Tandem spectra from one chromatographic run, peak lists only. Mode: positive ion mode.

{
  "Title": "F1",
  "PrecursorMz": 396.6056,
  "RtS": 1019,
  "mz": [382.0384, 379.0737, 378.0435, 377.2005, 376.9474, 376.2095, 352.1317, 350.9974, 348.7448, 348.1862, 342.2718, 341.1515, 340.2217, 334.0532, 319.1468, 313.3033, 311.1607, 307.1708, 300.1782, 294.0728, 293.0376, 283.0529, 272.9591, 269.1255, 265.0679, 255.0794, 241.1402, 237.9282, 229.1082, 211.1282, 209.8342, 194.0845, 191.1154, 157.1158, 131.1358, 130.0868],
  "intensity": [64, 170, 120, 76, 305, 59, 98, 74, 142, 97, 57, 364, 901, 61, 65, 59, 272, 106, 69, 60, 82, 63, 75, 58, 82, 66, 56, 105, 88, 55, 94, 108, 62, 64, 146, 999]
}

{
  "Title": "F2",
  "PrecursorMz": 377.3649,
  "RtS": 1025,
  "mz": [335.1525, 311.1017, 308.0231, 307.0924, 298.1070, 297.1027, 294.0815, 293.0750, 291.1014, 284.0423, 283.1424, 279.1171, 269.0899, 265.0834, 254.0144, 253.0652, 252.0828, 251.0621, 250.0061, 249.0956, 241.0602, 237.1157, 227.0498, 225.0528, 223.0617, 213.1184, 211.0135, 209.0055, 199.1127, 197.0615, 195.0180, 185.0666, 183.0108, 171.1287, 157.0566, 155.0402],
  "intensity": [50, 29, 37, 226, 42, 120, 208, 999, 50, 30, 171, 56, 96, 67, 52, 271, 96, 401, 32, 51, 36, 77, 103, 47, 92, 82, 64, 26, 74, 51, 41, 29, 133, 27, 31, 46]
}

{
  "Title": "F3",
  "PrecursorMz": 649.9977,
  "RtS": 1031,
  "mz": [632.6114, 631.5547, 371.2527, 354.1828, 353.1773, 326.2239, 325.1997, 324.2011, 309.1886, 308.2233, 297.2150, 296.2297],
  "intensity": [36, 49, 21, 33, 145, 134, 23, 110, 25, 65, 127, 999]
}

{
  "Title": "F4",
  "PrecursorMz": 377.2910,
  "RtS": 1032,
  "mz": [356.9858, 346.0535, 335.1741, 321.0446, 307.1050, 298.1107, 297.1037, 294.0694, 293.0775, 283.1180, 281.1300, 278.9594, 269.0975, 265.0796, 253.0283, 252.0655, 251.0541, 249.0813, 237.0580, 227.0674, 224.9458, 223.0009, 214.0433, 213.1025, 211.9186, 211.0303, 209.0764, 199.0475, 197.0351, 195.0545, 186.0233, 185.0651, 183.0514, 171.0010, 159.0147, 156.9689],
  "intensity": [89, 36, 35, 40, 188, 75, 132, 221, 999, 176, 58, 63, 107, 44, 255, 109, 446, 87, 62, 57, 42, 64, 31, 126, 37, 57, 85, 42, 76, 75, 32, 80, 109, 70, 95, 104]
}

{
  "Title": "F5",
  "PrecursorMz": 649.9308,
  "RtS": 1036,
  "mz": [632.6812, 631.6356, 354.1782, 353.2205, 327.1837, 326.2149, 324.2445, 308.2611, 297.1941, 296.2029],
  "intensity": [44, 50, 20, 159, 23, 181, 145, 88, 151, 999]
}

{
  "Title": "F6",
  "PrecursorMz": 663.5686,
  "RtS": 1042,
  "mz": [643.5536, 632.5914, 626.6470, 617.4679, 612.8033, 608.2876, 607.3306, 552.7637, 552.2562, 551.2035, 550.1510, 549.2205, 523.3801, 501.9932, 496.1148, 495.1530, 463.7253, 448.9892, 336.0151, 271.0975],
  "intensity": [21, 38, 23, 32, 21, 216, 974, 22, 266, 999, 31, 164, 32, 21, 185, 346, 23, 22, 91, 37]
}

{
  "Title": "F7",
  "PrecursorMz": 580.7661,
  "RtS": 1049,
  "mz": [563.5204, 562.5308, 561.4429, 560.4424, 315.2117, 314.2040, 297.2205, 296.2223, 284.2135],
  "intensity": [418, 999, 85, 196, 41, 198, 168, 909, 150]
}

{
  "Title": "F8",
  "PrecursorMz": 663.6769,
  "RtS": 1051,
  "mz": [644.4016, 643.4317, 608.3229, 607.3140, 580.7406, 556.2722, 552.2338, 551.9086, 551.2549, 550.4253, 549.2292, 523.4094, 496.1233, 495.1606, 449.1292, 353.9788, 336.9763, 336.0320],
  "intensity": [24, 21, 266, 999, 23, 23, 256, 21, 957, 24, 102, 34, 110, 295, 22, 34, 20, 101]
}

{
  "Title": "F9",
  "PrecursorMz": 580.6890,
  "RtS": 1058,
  "mz": [563.5182, 562.5146, 561.4293, 560.4210, 314.2089, 297.1844, 296.2480, 284.2383],
  "intensity": [475, 999, 77, 171, 241, 149, 752, 159]
}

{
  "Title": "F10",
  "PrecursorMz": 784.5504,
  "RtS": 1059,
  "mz": [773.9628, 773.5236, 766.4509, 764.5530, 764.2186, 763.9547, 763.0668, 757.3344, 756.3041, 752.3717, 752.1500, 746.8390, 741.8400, 738.7987, 725.9595, 724.9730, 724.0237, 704.2331, 695.4398, 689.9280, 685.5115, 670.1783, 612.3116, 604.6785, 602.5215, 599.4438, 597.4351, 575.3406, 538.5219, 511.1513, 501.0277, 487.5527, 477.9594, 465.0533, 461.0533, 411.1478],
  "intensity": [187, 255, 723, 566, 631, 526, 426, 196, 223, 350, 418, 215, 185, 238, 203, 253, 203, 488, 283, 478, 373, 273, 201, 392, 207, 999, 381, 497, 464, 336, 223, 251, 258, 430, 234, 201]
}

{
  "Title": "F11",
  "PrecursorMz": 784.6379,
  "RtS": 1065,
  "mz": [767.3342, 766.4408, 765.4330, 764.9972, 764.5863, 764.3458, 763.0591, 761.3659, 750.4287, 746.4564, 746.0217, 744.0847, 742.7094, 741.9376, 736.7491, 736.4241, 725.5530, 724.1469, 716.6600, 712.5196, 711.1470, 690.7074, 683.3362, 680.8718, 679.2725, 639.5590, 620.4296, 612.3365, 600.2599, 599.4081, 576.2098, 526.3029, 512.2406, 510.9101, 502.1157, 432.9280],
  "intensity": [267, 939, 652, 315, 344, 446, 241, 225, 365, 473, 248, 665, 222, 186, 192, 340, 330, 186, 180, 220, 196, 200, 378, 200, 372, 192, 284, 264, 206, 999, 221, 426, 358, 321, 288, 294]
}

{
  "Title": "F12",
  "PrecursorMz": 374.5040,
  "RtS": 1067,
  "mz": [357.0269, 356.0687, 355.1185, 354.0219, 347.1258, 346.1253, 343.9711, 328.0530, 319.9594, 302.1257, 299.9879, 290.0218, 276.0993, 273.9908, 263.1698, 251.0358, 250.0963, 249.0566, 237.0532, 231.1307, 228.0217, 221.0596, 213.1468, 210.9599, 208.1783, 203.1340, 199.9645, 193.1795, 186.9699, 177.0362, 176.0627, 175.0945, 170.9725, 170.0182, 144.0028, 126.0207],
  "intensity": [202, 999, 66, 42, 82, 214, 56, 63, 53, 32, 52, 46, 46, 33, 41, 126, 72, 206, 29, 79, 37, 29, 50, 36, 28, 63, 74, 42, 40, 108, 33, 158, 33, 71, 52, 54]
}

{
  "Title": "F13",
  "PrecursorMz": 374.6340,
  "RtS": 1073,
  "mz": [360.0844, 357.0855, 356.0722, 355.6848, 347.0443, 346.1594, 346.0844, 327.9349, 327.6782, 327.0235, 313.9593, 302.1868, 294.0073, 289.9948, 275.0476, 255.0662, 249.9992, 249.2091, 248.0889, 239.9593, 224.9908, 223.9279, 222.0527, 213.9591, 212.9947, 205.0723, 199.9843, 185.9901, 177.0777, 175.9613, 175.0430, 169.9496, 155.0441, 152.0139, 147.1037, 132.9593],
  "intensity": [51, 179, 999, 80, 128, 37, 226, 39, 45, 56, 56, 41, 55, 45, 60, 47, 47, 38, 59, 45, 33, 66, 40, 46, 31, 39, 161, 32, 135, 40, 133, 124, 52, 33, 49, 40]
}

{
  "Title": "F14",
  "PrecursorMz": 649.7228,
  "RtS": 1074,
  "mz": [647.3453, 647.1237, 644.1781, 632.7922, 632.1782, 631.6047, 630.9830, 629.5211, 624.6271, 612.8369, 612.0287, 607.9615, 603.2688, 601.3344, 598.4591, 590.0015, 588.6640, 572.9718, 570.8726, 570.6956, 558.3032, 550.7924, 550.6283, 548.6367, 527.2631, 409.0530, 402.8657, 383.2404, 371.1783, 361.7717, 353.3088, 353.0977, 324.0978, 308.1675, 297.2483, 296.2258],
  "intensity": [267, 113, 112, 108, 94, 97, 205, 130, 183, 316, 151, 130, 162, 136, 99, 283, 100, 103, 121, 106, 127, 166, 405, 110, 107, 121, 100, 143, 93, 127, 131, 174, 128, 154, 320, 999]
}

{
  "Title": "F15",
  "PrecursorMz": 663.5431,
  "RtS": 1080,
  "mz": [659.2722, 656.3921, 649.3575, 648.3228, 647.3216, 620.4282, 616.9836, 608.2881, 607.3227, 603.9821, 584.0487, 553.3824, 552.2722, 551.1903, 549.2151, 529.3032, 496.1628, 495.1390, 449.1919, 336.1399, 235.9426],
  "intensity": [32, 21, 27, 45, 136, 21, 28, 258, 979, 23, 21, 25, 295, 999, 67, 24, 188, 324, 25, 21, 26]
}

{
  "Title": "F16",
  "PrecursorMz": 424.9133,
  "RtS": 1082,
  "mz": [409.9720, 409.1586, 407.2607, 406.7345, 406.2150, 405.8911, 405.1451, 404.2383, 403.3524, 402.9672, 402.3604, 401.8320, 400.2930, 399.3968, 385.0549, 384.1328, 381.1064, 350.9919, 338.9694, 324.0358, 311.0006, 309.9820, 308.0740, 298.8864, 297.0918, 285.1158, 280.9941, 259.0677, 253.9679, 245.0738, 230.8655, 229.0289, 225.8045, 215.0729, 213.0143, 206.8968],
  "intensity": [63, 41, 57, 44, 51, 73, 65, 49, 163, 113, 170, 147, 64, 146, 41, 107, 84, 41, 56, 75, 142, 999, 58, 68, 81, 39, 46, 46, 38, 43, 42, 75, 48, 52, 70, 48]
}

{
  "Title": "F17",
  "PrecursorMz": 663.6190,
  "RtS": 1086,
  "mz": [652.0228, 648.4027, 647.3738, 646.4382, 636.8686, 608.3088, 607.7830, 607.2856, 604.3048, 600.5871, 589.7772, 587.4287, 552.1786, 551.2232, 549.2170, 496.1395, 495.1599, 351.7001, 338.0249, 336.9786, 335.9435, 300.9594],
  "intensity": [29, 59, 83, 28, 25, 242, 32, 999, 24, 29, 37, 22, 330, 954, 56, 263, 392, 24, 42, 25, 61, 28]
}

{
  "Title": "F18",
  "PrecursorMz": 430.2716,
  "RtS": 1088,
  "mz": [427.7718, 422.8744, 413.0578, 412.0992, 408.8627, 407.3003, 405.3235, 404.9872, 404.1757, 403.3745, 402.9994, 402.3680, 402.0659, 401.8916, 401.4771, 398.0419, 393.8659, 392.0943, 385.0207, 383.9195, 382.0250, 366.1077, 357.1780, 313.1293, 311.0045, 309.9906, 296.3652, 270.8658, 267.8400, 247.9280, 240.1082, 225.8499, 211.9386, 191.8289, 169.9905, 162.8970],
  "intensity": [45, 52, 84, 231, 63, 63, 75, 74, 181, 54, 181, 73, 107, 116, 43, 46, 48, 57, 107, 236, 73, 93, 46, 83, 257, 999, 51, 64, 97, 46, 65, 61, 118, 92, 47, 54]
}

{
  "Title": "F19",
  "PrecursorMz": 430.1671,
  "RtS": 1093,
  "mz": [422.1788, 415.0840, 412.9167, 412.1763, 409.9279, 408.1823, 407.8198, 406.1501, 405.0689, 404.7383, 403.2683, 402.3601, 402.1496, 401.9265, 397.9229, 394.0642, 393.1156, 392.0872, 385.0547, 384.0226, 366.1064, 359.3658, 337.9102, 312.9591, 310.9821, 310.0380, 308.9002, 308.0366, 294.1155, 292.0421, 267.9930, 241.0831, 225.9294, 191.7695, 187.8966, 181.9593],
  "intensity": [154, 63, 105, 351, 88, 50, 60, 86, 55, 146, 137, 165, 59, 297, 54, 148, 114, 70, 186, 274, 272, 67, 174, 69, 348, 999, 62, 157, 59, 60, 63, 94, 262, 99, 51, 67]
}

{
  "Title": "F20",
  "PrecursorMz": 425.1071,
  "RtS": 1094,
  "mz": [419.9670, 410.2100, 407.0327, 406.3080, 405.8435, 405.4291, 405.1598, 404.3338, 403.9921, 403.6557, 403.2018, 402.7087, 402.1184, 401.2142, 400.8727, 389.8968, 387.0235, 383.7646, 382.9928, 339.0217, 338.0494, 323.0215, 321.8032, 310.9767, 310.0196, 307.9776, 299.0532, 298.1478, 287.1779, 282.1780, 280.9355, 226.9518, 225.8730, 219.0218, 203.1156, 148.9532],
  "intensity": [73, 34, 71, 37, 184, 101, 85, 45, 87, 45, 110, 99, 262, 72, 50, 58, 47, 88, 62, 46, 70, 37, 52, 282, 999, 38, 45, 50, 40, 44, 47, 41, 40, 104, 69, 47]
}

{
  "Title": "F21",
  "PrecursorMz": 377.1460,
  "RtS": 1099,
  "mz": [363.1787, 357.0269, 352.9905, 347.0518, 323.1785, 319.0214, 306.0069, 305.0804, 294.1227, 293.0231, 284.0274, 255.1153, 254.0216, 253.0334, 252.2145, 251.9804, 251.0433, 250.1251, 249.0478, 237.1027, 233.1156, 223.0836, 221.9595, 212.0842, 210.9520, 201.0532, 178.0529, 175.0343, 170.9874, 169.0580, 159.1072, 157.0173, 143.1156, 141.9593, 129.0549, 120.0532],
  "intensity": [163, 999, 187, 498, 119, 111, 107, 218, 98, 376, 138, 121, 99, 625, 103, 101, 897, 300, 267, 419, 330, 109, 183, 141, 567, 121, 167, 251, 590, 141, 431, 383, 164, 103, 173, 149]
}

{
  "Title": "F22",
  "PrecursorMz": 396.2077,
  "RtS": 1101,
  "mz": [378.1971, 377.2332, 376.1277, 364.1358, 363.1243, 344.6841, 340.1793, 338.1007, 337.0935, 323.0306, 314.1780, 311.9913, 311.0118, 309.9832, 297.0643, 293.9870, 293.0531, 281.8853, 270.9687, 269.0662, 268.0652, 254.0996, 253.0546, 252.0121, 251.0431, 243.9433, 243.0723, 237.0844, 213.1152, 210.9907, 208.9978, 183.0008, 177.1157, 162.9595, 142.9594, 132.9906],
  "intensity": [268, 506, 999, 437, 350, 79, 88, 112, 304, 77, 104, 82, 268, 234, 115, 142, 211, 76, 140, 265, 107, 140, 173, 271, 235, 127, 117, 116, 97, 75, 178, 147, 75, 73, 74, 91]
}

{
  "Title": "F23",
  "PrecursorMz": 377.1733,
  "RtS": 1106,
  "mz": [358.9938, 357.9593, 357.1298, 346.9844, 346.0844, 344.9905, 333.0530, 306.9293, 293.0886, 292.1731, 285.1154, 283.0533, 265.0263, 254.0384, 253.0561, 252.0615, 251.0786, 249.9124, 249.0245, 248.7718, 237.1779, 235.9594, 232.1156, 224.9592, 223.1468, 213.0096, 209.9595, 198.1106, 197.0078, 185.1145, 183.0242, 176.0411, 170.9975, 159.0428, 157.0583, 129.0609],
  "intensity": [129, 149, 999, 432, 117, 150, 161, 322, 481, 164, 229, 270, 149, 273, 365, 298, 721, 221, 313, 180, 119, 155, 239, 208, 169, 119, 111, 116, 377, 210, 174, 228, 168, 673, 277, 170]
}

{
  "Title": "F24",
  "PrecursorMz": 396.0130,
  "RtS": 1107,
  "mz": [381.1055, 379.1520, 378.7441, 378.1288, 377.0468, 376.1554, 364.1512, 363.1320, 362.2719, 350.0454, 338.0771, 337.0511, 336.1447, 335.0556, 311.1621, 307.0934, 306.0842, 292.9658, 292.1537, 275.8967, 271.1346, 269.0108, 253.0486, 252.2000, 252.0285, 251.0031, 245.0218, 241.0399, 238.2015, 237.1069, 224.0244, 217.0382, 199.1212, 198.1033, 187.0275, 157.0120],
  "intensity": [126, 215, 101, 112, 418, 999, 135, 708, 94, 146, 155, 199, 191, 124, 91, 149, 103, 119, 121, 88, 401, 186, 195, 87, 95, 331, 88, 115, 112, 188, 122, 115, 89, 93, 142, 242]
}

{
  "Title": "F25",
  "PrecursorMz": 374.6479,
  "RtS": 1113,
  "mz": [357.0502, 356.0292, 355.0055, 351.7093, 347.3996, 346.9907, 346.0416, 342.8342, 333.7722, 312.1374, 287.0094, 281.8027, 278.9907, 273.9592, 263.0235, 251.1445, 250.0897, 242.0218, 240.0849, 226.9277, 225.8965, 210.0216, 205.1091, 202.9905, 199.9214, 196.0613, 194.9906, 187.1312, 176.9923, 175.1521, 175.0154, 171.9904, 170.0380, 125.0840, 121.0394],
  "intensity": [162, 999, 62, 40, 29, 29, 309, 53, 26, 45, 60, 26, 56, 35, 29, 79, 34, 38, 36, 21, 23, 36, 58, 69, 41, 90, 73, 51, 40, 33, 120, 25, 64, 26, 49]
}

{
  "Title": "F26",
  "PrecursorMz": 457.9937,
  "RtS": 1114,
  "mz": [449.8656, 440.9222, 436.9226, 435.4003, 433.9543, 432.9070, 432.4299, 431.9408, 430.9167, 429.8055, 429.0880, 427.9499, 413.0071, 412.0998, 411.8033, 407.4292, 399.9928, 394.9683, 394.0653, 382.8318, 381.3038, 341.1155, 339.0545, 337.9895, 320.8344, 315.0908, 312.9594, 302.8716, 253.8897, 226.9171, 225.9211, 200.0530, 197.8457, 195.9830, 156.9696, 144.9905],
  "intensity": [69, 69, 73, 65, 111, 66, 64, 91, 206, 152, 52, 82, 279, 52, 187, 88, 99, 123, 104, 103, 61, 99, 209, 999, 73, 55, 61, 74, 149, 59, 52, 70, 74, 120, 79, 72]
}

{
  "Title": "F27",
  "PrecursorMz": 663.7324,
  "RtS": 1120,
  "mz": [658.7152, 648.4050, 647.3370, 641.8336, 627.5217, 616.2726, 608.3091, 607.3381, 570.6821, 564.0276, 552.2447, 551.8651, 551.2230, 549.2379, 496.1112, 495.1770, 449.0159, 347.8969, 335.9350, 227.0843],
  "intensity": [24, 103, 80, 33, 20, 22, 263, 864, 20, 27, 461, 67, 999, 46, 204, 381, 37, 24, 33, 23]
}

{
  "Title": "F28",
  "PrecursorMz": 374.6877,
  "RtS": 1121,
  "mz": [372.8474, 357.0919, 356.0876, 354.9941, 347.3344, 347.0206, 346.0661, 345.0846, 332.2433, 329.0377, 326.1092, 320.8967, 319.0222, 318.0538, 313.9710, 310.0217, 285.9597, 250.0152, 249.0511, 223.1467, 220.9591, 213.0839, 212.0642, 211.0846, 205.2208, 203.0220, 199.9524, 176.1081, 175.0585, 157.1418, 149.1783, 147.1468, 139.9270, 135.1782, 125.9736, 107.0843],
  "intensity": [43, 331, 999, 59, 33, 54, 223, 48, 56, 35, 53, 44, 33, 49, 83, 35, 34, 33, 45, 96, 45, 39, 41, 63, 34, 48, 44, 82, 75, 52, 41, 65, 46, 36, 66, 59]
}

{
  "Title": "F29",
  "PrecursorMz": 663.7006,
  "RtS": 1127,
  "mz": [648.7717, 648.3640, 647.4193, 640.6716, 638.8344, 636.5539, 634.1160, 617.2408, 608.5781, 608.2982, 607.6479, 607.2999, 604.7104, 603.0854, 573.2162, 554.9283, 553.2651, 552.2257, 551.8661, 551.2072, 549.3603, 523.8033, 501.6052, 498.3675, 496.1241, 495.1761, 459.3060, 427.0244, 394.1495, 393.2405],
  "intensity": [45, 31, 179, 42, 45, 25, 32, 26, 53, 245, 35, 856, 27, 55, 21, 31, 28, 377, 47, 999, 52, 48, 32, 37, 237, 268, 21, 24, 27, 24]
}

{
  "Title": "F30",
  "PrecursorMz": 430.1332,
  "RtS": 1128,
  "mz": [426.4655, 422.3044, 413.1149, 412.6833, 412.0823, 410.1627, 408.7906, 406.7524, 406.2146, 405.7013, 405.4541, 404.8506, 404.2476, 404.0133, 403.2809, 402.2449, 402.0237, 401.4303, 394.1007, 387.3350, 384.9907, 383.9363, 369.8032, 366.0752, 364.7885, 313.0634, 311.0338, 310.8650, 309.9981, 303.0842, 297.9621, 292.0472, 267.8894, 259.0529, 239.9637, 225.8804],
  "intensity": [64, 60, 99, 48, 133, 49, 81, 48, 78, 60, 163, 71, 231, 49, 92, 217, 132, 94, 57, 61, 200, 191, 56, 53, 59, 90, 95, 273, 999, 62, 54, 65, 100, 104, 50, 75]
}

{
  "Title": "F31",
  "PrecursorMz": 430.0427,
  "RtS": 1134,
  "mz": [427.9009, 426.0532, 422.7697, 420.3975, 412.9845, 412.1254, 411.1922, 408.1736, 405.7094, 404.6784, 404.1960, 404.0360, 403.4937, 403.1957, 402.2171, 401.9984, 394.0256, 389.3348, 385.0399, 384.0819, 366.0134, 340.9599, 323.8653, 322.9280, 313.1303, 311.0092, 309.9888, 309.1122, 297.8350, 291.9910, 287.1154, 284.9579, 265.9276, 253.9382, 226.0546, 211.9209],
  "intensity": [54, 104, 107, 63, 125, 355, 107, 53, 111, 78, 82, 127, 146, 117, 120, 124, 106, 125, 194, 122, 103, 69, 67, 77, 139, 203, 999, 106, 78, 77, 52, 85, 50, 69, 51, 112]
}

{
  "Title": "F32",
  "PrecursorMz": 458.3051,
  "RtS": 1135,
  "mz": [449.7093, 438.0532, 437.4612, 435.8030, 433.8742, 432.9698, 432.7719, 431.4485, 430.8876, 429.7097, 429.3954, 427.9483, 418.0901, 417.7717, 415.0472, 413.0727, 412.0784, 410.9629, 397.9749, 395.0843, 394.1197, 358.0530, 342.3972, 341.1035, 339.1202, 338.8827, 338.7595, 338.0234, 337.3717, 337.0258, 335.7722, 323.3655, 311.1113, 281.9255, 253.9593, 190.0531],
  "intensity": [198, 128, 219, 183, 188, 152, 117, 123, 490, 126, 244, 114, 105, 135, 109, 428, 319, 116, 123, 124, 104, 196, 101, 299, 128, 108, 445, 999, 129, 119, 99, 217, 182, 107, 105, 177]
}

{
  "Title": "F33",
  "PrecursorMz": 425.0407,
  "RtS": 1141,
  "mz": [420.0543, 407.0229, 406.3550, 403.8798, 403.2874, 402.9966, 402.3589, 401.9832, 401.3705, 400.9464, 400.1194, 399.9275, 384.0773, 381.9652, 378.7491, 376.8969, 365.1797, 358.6776, 349.0531, 337.9271, 336.0960, 333.9589, 323.1155, 311.7677, 310.9887, 309.9799, 309.0220, 307.8655, 254.8344, 254.0838, 225.9593, 213.8027, 211.8029, 201.2094, 160.9267, 149.0532],
  "intensity": [59, 94, 101, 190, 138, 586, 180, 111, 56, 157, 64, 63, 94, 94, 43, 61, 125, 63, 69, 115, 259, 44, 43, 50, 507, 999, 63, 101, 113, 46, 57, 92, 165, 91, 45, 78]
}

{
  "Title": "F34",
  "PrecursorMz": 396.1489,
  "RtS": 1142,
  "mz": [393.1019, 377.0216, 376.4072, 375.8041, 364.0273, 363.1054, 337.0413, 311.1609, 301.1762, 292.9595, 288.8031, 285.0840, 281.1107, 270.9901, 254.9238, 251.0746, 227.8343, 226.9905, 224.8969, 212.0181, 200.8655, 199.0528, 157.9587, 145.0530, 123.1122],
  "intensity": [75, 132, 586, 934, 769, 421, 29, 378, 82, 615, 259, 252, 46, 206, 43, 999, 371, 425, 205, 751, 294, 195, 251, 716, 298]
}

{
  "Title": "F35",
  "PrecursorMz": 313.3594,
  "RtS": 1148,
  "mz": [296.2092, 276.9596, 257.1565, 252.9910, 240.0770, 238.9448, 228.9102, 221.1766, 221.0265, 219.0214, 215.7478, 201.0169, 195.0526, 171.1338, 164.9792, 159.1072, 151.0871, 150.0841, 145.0847, 139.1155, 138.0530, 137.1642, 135.0533, 131.0836, 123.0707, 122.0840, 112.1469, 111.0538, 109.0230, 106.9594, 103.1265, 101.1054],
  "intensity": [81, 109, 999, 94, 224, 597, 120, 49, 132, 66, 87, 31, 117, 63, 435, 318, 204, 148, 80, 28, 200, 128, 133, 48, 757, 58, 218, 134, 266, 142, 193, 102]
}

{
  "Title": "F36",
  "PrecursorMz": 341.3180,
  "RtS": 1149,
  "mz": [318.8021, 304.1465, 296.9859, 296.0842, 285.1470, 283.9894, 283.0915, 275.1169, 265.0602, 249.1146, 247.1643, 215.0801, 211.9907, 201.0530, 195.1109, 187.1152, 186.8969, 177.1118, 154.1457, 151.9911, 151.0200, 148.9268, 141.0208, 139.0492, 137.1291, 123.0440, 116.9892, 113.0837, 111.0622, 109.1300, 102.9903],
  "intensity": [78, 181, 33, 249, 999, 107, 524, 285, 301, 75, 263, 32, 91, 113, 33, 297, 213, 33, 99, 104, 81, 99, 67, 40, 315, 269, 58, 136, 191, 896, 320]
}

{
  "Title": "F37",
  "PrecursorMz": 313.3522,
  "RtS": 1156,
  "mz": [296.3080, 296.0876, 294.1412, 257.2311, 239.1172, 221.0531, 211.8969, 191.0841, 182.0840, 179.0842, 177.0527, 173.0526, 145.0796, 137.0627, 125.1097, 123.0104, 121.0529, 111.0431, 109.0760, 108.1471, 107.0758, 103.0689, 101.0217],
  "intensity": [158, 151, 134, 843, 325, 82, 96, 122, 101, 238, 81, 110, 21, 165, 295, 636, 80, 47, 999, 69, 235, 165, 130]
}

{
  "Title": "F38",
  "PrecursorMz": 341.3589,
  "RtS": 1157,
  "mz": [321.0172, 304.3017, 285.1494, 267.8597, 266.8016, 266.2364, 265.0345, 249.0698, 247.1548, 227.0531, 206.9279, 201.0534, 193.1144, 179.0529, 167.0095, 153.0269, 151.9896, 144.9582, 142.9906, 137.9902, 137.0948, 136.8953, 126.0521, 125.0239, 124.0794, 123.0715, 111.0539, 109.0179, 103.0484],
  "intensity": [38, 51, 523, 36, 410, 205, 117, 304, 269, 80, 150, 168, 60, 128, 149, 29, 67, 95, 190, 129, 999, 49, 55, 107, 40, 395, 667, 227, 23]
}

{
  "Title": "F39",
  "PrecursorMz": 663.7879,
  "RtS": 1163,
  "mz": [661.9260, 608.2350, 607.3170, 553.1168, 552.3210, 552.0565, 551.2252, 496.3125, 496.1127, 495.1070, 491.5226],
  "intensity": [29, 290, 999, 102, 23, 98, 980, 24, 259, 221, 47]
}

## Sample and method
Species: Fungi
MS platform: amaZon X
Preparation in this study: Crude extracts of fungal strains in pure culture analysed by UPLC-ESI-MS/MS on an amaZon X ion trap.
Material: crude extract of pure fungal culture
Setting: root endosphere isolate
Method: UPLC-ESI-MS/MS, amaZon X
Title: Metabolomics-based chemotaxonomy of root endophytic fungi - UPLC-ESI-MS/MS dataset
